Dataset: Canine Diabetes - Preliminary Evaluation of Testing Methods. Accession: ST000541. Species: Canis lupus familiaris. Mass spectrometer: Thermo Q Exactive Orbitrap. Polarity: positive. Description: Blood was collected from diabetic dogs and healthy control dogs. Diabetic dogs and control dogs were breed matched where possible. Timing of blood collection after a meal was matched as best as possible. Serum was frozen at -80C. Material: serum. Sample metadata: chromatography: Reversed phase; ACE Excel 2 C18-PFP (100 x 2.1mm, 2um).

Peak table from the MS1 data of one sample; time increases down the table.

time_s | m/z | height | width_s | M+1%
50 | 384.1432 | 2.4e5 | 1 | -
50 | 154.0262 | 2.1e5 | 3 | -
51 | 137.0803 | 9.9e5 | 2 | -
51 | 245.1239 | 4.3e5 | 1 | -
51 | 192.5751 | 4.3e5 | 1 | -
51 | 119.0695 | 3.9e5 | 2 | -
51 | 152.0420 | 3.8e5 | 1 | -
51 | 247.1393 | 3.5e5 | 1 | -
51 | 130.5139 | 2.4e5 | 3 | -
51 | 89.0345 | 3.5e5 | 5 | -
51 | 124.5253 | 2.7e5 | 5 | -
51 | 211.0431 | 1.2e6 | 2 | -
51 | 122.5278 | 1.2e6 | 4 | -
51 | 81.5205 | 6.4e5 | 2 | -
51 | 365.1045 | 4.8e5 | 2 | -
51 | 200.0227 | 4.2e5 | 2 | -
51 | 258.1190 | 3.9e5 | 1 | -
51 | 188.1752 | 2.4e5 | 2 | -
51 | 227.1135 | 1.9e5 | 1 | -
51 | 257.0734 | 1.3e6 | 2 | -
51 | 134.0266 | 7.7e5 | 2 | -
51 | 103.0500 | 6.2e5 | 3 | -
51 | 196.0419 | 4.5e5 | 2 | -
51 | 91.0275 | 4.2e5 | 1 | -
51 | 111.0199 | 2.7e5 | 2 | -
51 | 240.1082 | 2.5e5 | 1 | -
52 | 131.0812 | 9.9e5 | 2 | -
52 | 188.1023 | 4.0e5 | 2 | -
52 | 170.0510 | 1.9e5 | 2 | -
52 | 206.1127 | 1.8e5 | 2 | -
52 | 151.0472 | 6.3e5 | 2 | -
52 | 188.0344 | 2.0e5 | 2 | -
52 | 143.5265 | 4.0e5 | 2 | -
52 | 199.0627 | 3.8e5 | 2 | -
52 | 235.0919 | 3.4e5 | 3 | -
52 | 117.5359 | 2.8e5 | 2 | -
52 | 360.1489 | 2.5e5 | 2 | -
52 | 161.0917 | 1.2e6 | 2 | 8
52 | 191.1383 | 1.9e5 | 1 | -
52 | 254.1491 | 8.2e5 | 1 | 10
52 | 278.0795 | 4.6e5 | 3 | 8
52 | 72.0807 | 3.4e5 | 1 | -
52 | 226.1181 | 2.5e5 | 2 | -
52 | 223.1645 | 2.5e5 | 1 | -
52 | 157.5366 | 1.8e5 | 2 | -
52 | 263.1454 | 7.9e5 | 1 | 9
52 | 286.1135 | 2.7e5 | 3 | -
52 | 180.0860 | 1.8e5 | 3 | -
52 | 172.0709 | 1.7e5 | 2 | -
53 | 181.1541 | 6.9e5 | 1 | -
53 | 91.0275 | 5.0e5 | 3 | -
53 | 107.5866 | 2.2e5 | 2 | -
53 | 154.0583 | 1.1e6 | 3 | -
53 | 98.0574 | 5.4e5 | 2 | -
53 | 207.1446 | 4.1e5 | 2 | -
53 | 183.0758 | 3.4e5 | 2 | -
53 | 265.0221 | 2.4e5 | 3 | -
53 | 100.0327 | 2.1e5 | 3 | -
53 | 88.5206 | 1.9e5 | 4 | -
53 | 139.5307 | 8.6e5 | 3 | -
53 | 138.0786 | 3.6e5 | 2 | -
53 | 88.0392 | 5.5e5 | 4 | -
53 | 128.0705 | 5.0e5 | 5 | -
53 | 130.5255 | 3.6e5 | 3 | -
53 | 172.9562 | 3.1e5 | 14 | -
53 | 104.0341 | 2.2e5 | 2 | -
54 | 205.1177 | 4.0e5 | 2 | -
54 | 207.1698 | 4.7e5 | 1 | -
54 | 173.1279 | 1.8e5 | 2 | -
54 | 81.5205 | 1.1e6 | 4 | -
54 | 245.1348 | 5.6e5 | 2 | -
54 | 277.1219 | 2.7e5 | 2 | -
54 | 147.1125 | 2.6e5 | 1 | -
54 | 231.1443 | 2.8e5 | 2 | -
54 | 245.1602 | 2.5e5 | 1 | -
55 | 86.0712 | 4.7e5 | 2 | -
55 | 160.0713 | 3.2e5 | 1 | -
55 | 243.0030 | 1.9e5 | 2 | -
55 | 293.2060 | 3.2e5 | 2 | -
55 | 243.1444 | 3.1e5 | 2 | -
55 | 212.0999 | 3.0e5 | 2 | -
55 | 134.5212 | 2.7e5 | 2 | -
55 | 127.0864 | 2.3e5 | 2 | -
55 | 142.9618 | 1.9e5 | 8 | -
55 | 125.0594 | 1.9e5 | 2 | -
55 | 211.0432 | 1.3e6 | 2 | -
55 | 206.0876 | 9.4e5 | 2 | -
55 | 143.0562 | 7.5e5 | 2 | -
55 | 123.5940 | 4.6e5 | 2 | -
55 | 198.0181 | 4.1e5 | 2 | -
55 | 152.5840 | 2.2e5 | 2 | -
55 | 92.5223 | 2.1e5 | 5 | -
55 | 155.0338 | 2.0e5 | 2 | -
55 | 191.1021 | 1.8e5 | 1 | -
55 | 128.5209 | 8.6e5 | 2 | -
55 | 173.0916 | 8.3e5 | 2 | -
55 | 140.0287 | 2.4e5 | 3 | -
55 | 160.0367 | 2.0e5 | 2 | -
55 | 272.0646 | 1.9e5 | 1 | -
55 | 303.1767 | 1.8e5 | 1 | -
55 | 143.5261 | 7.7e5 | 2 | -
55 | 299.1593 | 6.8e5 | 2 | 12
55 | 179.0912 | 5.6e5 | 2 | -
55 | 137.5260 | 5.5e5 | 2 | -
55 | 138.5409 | 4.3e5 | 2 | -
55 | 186.0870 | 4.0e5 | 2 | -
55 | 237.1802 | 3.7e5 | 2 | -
55 | 201.0725 | 2.9e5 | 3 | -
56 | 297.1522 | 4.5e5 | 2 | -
56 | 196.1177 | 3.9e5 | 2 | -
56 | 143.0698 | 3.5e5 | 4 | -
56 | 136.5071 | 2.8e5 | 3 | -
56 | 161.0804 | 2.8e5 | 2 | -
56 | 71.0240 | 2.2e5 | 2 | -
56 | 193.0701 | 1.7e5 | 1 | -
56 | 139.0624 | 5.0e5 | 2 | -
56 | 184.0595 | 4.2e5 | 2 | -
56 | 102.0911 | 3.6e5 | 5 | -
56 | 345.1986 | 3.3e5 | 1 | -
56 | 144.9918 | 2.6e5 | 10 | -
56 | 484.3211 | 2.5e5 | 1 | -
56 | 205.0808 | 2.4e5 | 2 | -
56 | 150.0488 | 1.8e5 | 1 | -
56 | 162.3279 | 2.7e5 | 2 | -
56 | 274.0913 | 2.2e5 | 2 | -
56 | 177.9794 | 1.8e5 | 10 | -
56 | 85.0283 | 4.2e5 | 8 | -
56 | 146.0808 | 5.7e5 | 3 | -
56 | 121.0492 | 2.3e5 | 2 | -
56 | 70.0125 | 9.9e5 | 18 | -
56 | 150.0139 | 3.8e5 | 15 | -
56 | 130.0078 | 3.2e5 | 15 | -
56 | 132.0034 | 2.3e5 | 13 | -
56 | 141.0908 | 2.2e5 | 8 | -
57 | 279.1907 | 5.6e5 | 3 | 9
57 | 143.0312 | 4.6e5 | 4 | -
57 | 149.9402 | 2.6e5 | 10 | -
57 | 111.0391 | 2.6e5 | 6 | -
57 | 215.0155 | 2.3e5 | 2 | -
57 | 210.0602 | 5.4e5 | 2 | -
57 | 166.0258 | 4.9e5 | 2 | 11
57 | 145.0348 | 1.7e5 | 10 | -
57 | 168.0321 | 9.0e5 | 2 | -
57 | 126.0218 | 3.5e5 | 3 | -
57 | 108.5363 | 2.6e5 | 6 | -
57 | 98.5120 | 2.4e5 | 10 | -
57 | 82.0263 | 1.9e5 | 10 | -
57 | 127.0499 | 1.1e6 | 2 | 9
57 | 205.0014 | 3.7e5 | 5 | -
57 | 190.0138 | 1.9e5 | 3 | -
57 | 121.0283 | 1.9e5 | 5 | -
57 | 180.9895 | 1.8e5 | 10 | -
57 | 197.0892 | 1.2e6 | 2 | -
57 | 196.0631 | 4.8e5 | 2 | -
57 | 115.0753 | 3.7e5 | 81 | -
57 | 200.9953 | 2.1e5 | 10 | -
57 | 259.0592 | 2.0e5 | 2 | -
57 | 136.5491 | 1.7e5 | 2 | -
57 | 153.0213 | 1.7e5 | 3 | -
58 | 112.0755 | 1.0e6 | 2 | 7
58 | 132.0653 | 8.7e5 | 4 | -
58 | 129.1021 | 4.3e5 | 2 | -
58 | 70.0648 | 3.9e5 | 3 | -
58 | 176.1041 | 3.5e5 | 2 | -
58 | 125.0414 | 1.8e5 | 3 | -
58 | 214.1291 | 4.4e5 | 2 | 10
58 | 178.5812 | 2.4e5 | 2 | -
58 | 120.0235 | 4.0e5 | 19 | -
58 | 201.0613 | 6.0e5 | 2 | 5
58 | 158.0026 | 4.2e5 | 19 | -
58 | 184.0713 | 2.6e5 | 3 | -
58 | 104.0341 | 2.0e5 | 8 | -
58 | 118.5256 | 4.4e5 | 4 | -
59 | 100.0327 | 3.4e5 | 10 | -
59 | 190.0817 | 3.0e5 | 2 | -
59 | 198.0426 | 1.7e5 | 3 | -
59 | 109.5203 | 6.2e5 | 5 | -
59 | 100.0288 | 2.3e5 | 10 | -
59 | 231.0106 | 2.1e5 | 6 | -
59 | 282.1176 | 1.7e5 | 3 | -
59 | 135.9451 | 3.0e5 | 16 | -
59 | 103.0389 | 1.2e6 | 3 | 5
60 | 181.0525 | 2.5e5 | 2 | -
60 | 156.0408 | 2.2e5 | 3 | -
60 | 204.0433 | 2.1e5 | 2 | -
60 | 233.1238 | 8.5e5 | 3 | 10
60 | 226.0551 | 3.5e5 | 7 | -
60 | 159.0761 | 4.0e5 | 3 | -
60 | 257.1599 | 2.7e5 | 3 | 12
60 | 142.0473 | 9.2e5 | 3 | 4
60 | 113.0708 | 3.5e5 | 3 | -
60 | 212.1023 | 2.9e5 | 2 | -
60 | 176.9713 | 2.4e5 | 10 | -
60 | 239.1229 | 2.1e5 | 2 | -
60 | 185.0301 | 1.7e5 | 2 | -
60 | 158.9610 | 9.6e5 | 19 | -
60 | 97.0283 | 2.9e5 | 15 | -
60 | 134.0809 | 2.7e5 | 3 | -
61 | 139.9820 | 6.2e5 | 19 | -
61 | 166.0835 | 5.4e5 | 3 | 6
61 | 215.1133 | 3.4e5 | 2 | 10
61 | 259.0047 | 2.6e5 | 3 | -
61 | 179.0481 | 1.9e5 | 3 | -
61 | 175.0711 | 1.1e6 | 3 | 7
61 | 158.0446 | 4.4e5 | 3 | -
61 | 197.0529 | 2.2e5 | 2 | -
61 | 146.5385 | 5.7e5 | 2 | -
61 | 130.0861 | 5.2e5 | 3 | 6
61 | 217.0677 | 5.0e5 | 2 | 9
61 | 212.1123 | 4.9e5 | 2 | 10
61 | 186.9558 | 3.1e5 | 15 | -
61 | 145.0492 | 2.7e5 | 10 | -
61 | 109.0315 | 2.3e5 | 2 | -
61 | 137.5333 | 1.8e5 | 3 | -
62 | 229.1289 | 7.0e5 | 2 | 9
62 | 145.0605 | 2.8e5 | 2 | -
62 | 225.1227 | 1.8e5 | 2 | -
62 | 148.9759 | 5.5e5 | 20 | -
62 | 187.0709 | 3.1e5 | 3 | -
62 | 189.1229 | 1.1e6 | 2 | 9
63 | 102.0337 | 8.0e5 | 17 | -
63 | 173.1646 | 5.5e5 | 3 | 9
63 | 107.5867 | 2.0e5 | 2 | -
63 | 146.0445 | 1.1e6 | 3 | 5
63 | 128.0340 | 4.2e5 | 3 | -
63 | 122.0189 | 4.4e5 | 19 | -
63 | 116.5100 | 2.0e5 | 3 | -
63 | 128.0190 | 3.7e5 | 15 | -
63 | 185.0415 | 2.2e5 | 2 | -
63 | 262.1027 | 2.1e5 | 3 | -
63 | 200.0971 | 2.1e5 | 2 | 21
64 | 163.0597 | 4.6e5 | 4 | 6
64 | 129.0257 | 9.0e5 | 2 | -
64 | 117.5179 | 4.8e5 | 2 | -
64 | 106.0498 | 4.7e5 | 2 | -
64 | 123.0258 | 3.7e5 | 2 | -
64 | 138.5995 | 3.3e5 | 2 | -
64 | 170.0420 | 3.3e5 | 2 | -
64 | 180.0685 | 5.6e5 | 2 | -
64 | 226.1184 | 5.1e5 | 2 | -
64 | 295.0951 | 2.7e5 | 2 | 12
64 | 161.0917 | 2.3e5 | 2 | -
64 | 130.0498 | 4.1e5 | 3 | -
64 | 118.0503 | 2.9e5 | 1 | -
65 | 226.1096 | 4.5e5 | 1 | -
65 | 163.0417 | 2.7e5 | 2 | -
65 | 176.1276 | 2.1e5 | 2 | -
65 | 126.9980 | 1.9e5 | 10 | -
65 | 126.0661 | 8.6e5 | 2 | 7
65 | 249.1072 | 4.1e5 | 2 | -
65 | 139.5220 | 3.3e5 | 2 | -
65 | 200.9726 | 1.8e5 | 3 | -
65 | 230.0953 | 4.9e5 | 3 | 13
65 | 223.9887 | 2.2e5 | 3 | -
65 | 197.0528 | 2.3e5 | 3 | -
66 | 114.0910 | 1.9e5 | 3 | -
66 | 213.0973 | 1.7e5 | 2 | -
66 | 160.0424 | 2.4e5 | 2 | -
66 | 174.0757 | 2.1e5 | 3 | -
66 | 73.0778 | 2.1e5 | 2 | -
66 | 220.0487 | 2.1e5 | 2 | -
66 | 81.5205 | 8.1e5 | 15 | -
66 | 235.1647 | 3.8e5 | 2 | -
66 | 319.1165 | 3.7e5 | 2 | -
66 | 170.9695 | 1.9e5 | 3 | -
67 | 202.0382 | 8.4e5 | 3 | -
67 | 390.1894 | 3.6e5 | 2 | 18
67 | 273.1111 | 1.7e5 | 2 | -
67 | 146.0921 | 3.0e5 | 2 | -
67 | 100.0754 | 8.8e5 | 2 | -
67 | 162.0501 | 4.9e5 | 3 | -
67 | 218.0103 | 3.4e5 | 3 | -
67 | 245.1602 | 2.0e5 | 2 | -
67 | 88.0870 | 3.0e5 | 2 | -
67 | 259.1643 | 2.0e5 | 2 | -
67 | 240.1336 | 1.8e5 | 2 | -
68 | 321.1144 | 4.0e5 | 2 | 13
68 | 239.0997 | 2.3e5 | 1 | -
68 | 195.0871 | 2.1e5 | 2 | -
68 | 100.5151 | 1.8e5 | 2 | -
68 | 231.0969 | 1.8e5 | 2 | -
68 | 143.9585 | 1.8e5 | 15 | -
68 | 217.1178 | 1.4e6 | 2 | 11
68 | 143.0315 | 2.9e5 | 2 | -
68 | 247.0783 | 1.9e5 | 2 | -
68 | 130.0334 | 1.7e5 | 2 | -
68 | 109.5206 | 7.6e5 | 2 | -
68 | 205.0015 | 3.4e5 | 2 | -
68 | 121.0276 | 2.5e5 | 2 | -
68 | 118.5254 | 4.2e5 | 2 | -
68 | 255.0966 | 2.7e5 | 2 | -
68 | 205.1179 | 2.3e5 | 2 | -
68 | 180.0683 | 2.9e5 | 2 | -
69 | 129.1019 | 9.5e5 | 2 | 7
69 | 206.0840 | 2.8e5 | 2 | -
69 | 126.0662 | 2.3e5 | 2 | -
69 | 92.5222 | 2.1e5 | 4 | -
69 | 126.9982 | 2.0e5 | 3 | -
69 | 128.0816 | 1.1e6 | 2 | 5
69 | 116.9662 | 2.5e5 | 18 | -
69 | 99.0031 | 1.8e5 | 4 | -
69 | 125.0710 | 1.8e5 | 3 | -
70 | 242.1127 | 2.8e5 | 2 | -
70 | 153.0655 | 1.7e5 | 3 | -
70 | 104.0705 | 1.3e6 | 3 | 5
70 | 126.0522 | 5.6e5 | 2 | -
70 | 198.0869 | 4.6e5 | 2 | 7
70 | 124.5257 | 3.0e5 | 2 | -
70 | 176.1026 | 1.0e6 | 2 | 6
71 | 151.0598 | 1.1e6 | 2 | -
71 | 133.0494 | 6.2e5 | 2 | -
71 | 173.0917 | 3.5e5 | 2 | -
71 | 168.0863 | 2.0e5 | 2 | -
71 | 142.0861 | 5.4e5 | 2 | -
71 | 188.0913 | 3.0e5 | 2 | -
71 | 194.0478 | 2.5e5 | 2 | -
71 | 140.0317 | 9.7e5 | 2 | 4
71 | 153.0135 | 7.0e5 | 4 | -
71 | 219.0170 | 4.3e5 | 3 | -
71 | 119.5192 | 4.2e5 | 3 | -
71 | 100.0392 | 3.4e5 | 6 | -
71 | 161.0377 | 3.3e5 | 2 | -
71 | 131.0273 | 3.0e5 | 3 | -
71 | 74.0235 | 9.6e5 | 2 | -
71 | 170.0784 | 8.1e5 | 1 | -
71 | 255.1080 | 7.7e5 | 2 | 10
71 | 203.1133 | 5.7e5 | 2 | -
71 | 76.0393 | 5.1e5 | 2 | -
71 | 190.9633 | 3.7e5 | 3 | -
71 | 104.0220 | 2.9e5 | 3 | -
71 | 219.1333 | 2.7e5 | 1 | -
71 | 201.0065 | 2.6e5 | 3 | -
71 | 117.0249 | 2.3e5 | 3 | -
71 | 162.0757 | 2.2e5 | 2 | -
72 | 139.5308 | 8.0e5 | 3 | -
72 | 174.0757 | 4.0e5 | 2 | -
72 | 205.1178 | 3.2e5 | 2 | -
72 | 265.0845 | 1.0e6 | 2 | 12
72 | 110.0123 | 7.4e5 | 3 | -
72 | 98.9841 | 4.5e5 | 14 | -
72 | 226.0375 | 3.1e5 | 2 | -
72 | 225.0343 | 3.0e5 | 3 | -
72 | 237.0275 | 2.6e5 | 3 | -
72 | 92.0257 | 2.2e5 | 3 | -
72 | 181.0082 | 2.1e5 | 4 | -
72 | 106.5247 | 1.9e5 | 3 | -
72 | 128.5246 | 1.9e5 | 3 | -
72 | 116.5282 | 1.9e5 | 3 | -
72 | 94.5151 | 1.3e6 | 3 | -
72 | 152.0016 | 9.0e5 | 3 | 5
72 | 90.0550 | 7.6e5 | 2 | -
72 | 187.1073 | 6.4e5 | 2 | -
72 | 155.0282 | 5.8e5 | 3 | 12
72 | 149.0812 | 5.5e5 | 1 | -
72 | 165.0067 | 5.0e5 | 3 | -
72 | 265.0223 | 3.3e5 | 3 | -
72 | 152.0680 | 2.9e5 | 2 | -
72 | 176.0914 | 2.8e5 | 1 | -
72 | 91.0389 | 2.4e5 | 2 | -
72 | 275.0079 | 2.3e5 | 3 | -
72 | 185.9840 | 2.1e5 | 3 | -
72 | 178.1182 | 2.0e5 | 1 | -
72 | 111.0202 | 1.8e5 | 3 | -
72 | 171.0240 | 1.7e5 | 4 | -
72 | 170.0121 | 1.4e6 | 3 | 8
72 | 188.0226 | 1.2e6 | 4 | -
72 | 143.0814 | 9.0e5 | 1 | 6
72 | 315.0181 | 8.5e5 | 3 | 18
72 | 115.5300 | 7.3e5 | 3 | -
72 | 113.9636 | 7.3e5 | 64 | -
72 | 146.9962 | 6.4e5 | 3 | -
72 | 112.5257 | 5.4e5 | 3 | -
72 | 99.5122 | 3.6e5 | 3 | -
72 | 110.9752 | 2.9e5 | 3 | -
72 | 260.1962 | 2.9e5 | 1 | -
72 | 85.5096 | 2.8e5 | 3 | -
72 | 177.0240 | 2.7e5 | 3 | -
72 | 150.0215 | 2.6e5 | 1 | -
72 | 251.0334 | 2.0e5 | 3 | -
72 | 175.9944 | 1.8e5 | 4 | -
72 | 85.0648 | 1.8e5 | 3 | -
73 | 134.1173 | 9.9e5 | 2 | 6
73 | 212.1024 | 9.8e5 | 1 | 9
73 | 132.1017 | 9.5e5 | 1 | 7
73 | 176.0294 | 8.3e5 | 4 | 8
73 | 128.9857 | 6.3e5 | 3 | -
73 | 244.1107 | 5.0e5 | 1 | 15
73 | 256.0920 | 3.7e5 | 1 | -
73 | 156.0764 | 3.4e5 | 2 | -
73 | 124.0337 | 3.1e5 | 3 | -
73 | 262.1278 | 2.6e5 | 1 | -
73 | 244.9629 | 1.9e5 | 4 | -
73 | 109.5204 | 1.8e5 | 2 | -
73 | 156.1016 | 6.3e5 | 2 | 9
73 | 126.5363 | 2.8e5 | 3 | -
73 | 134.0227 | 2.4e5 | 2 | -
73 | 159.0135 | 2.2e5 | 3 | -
73 | 98.5120 | 1.1e6 | 4 | -
73 | 216.0175 | 5.1e5 | 4 | 6
73 | 242.1604 | 2.4e5 | 2 | -
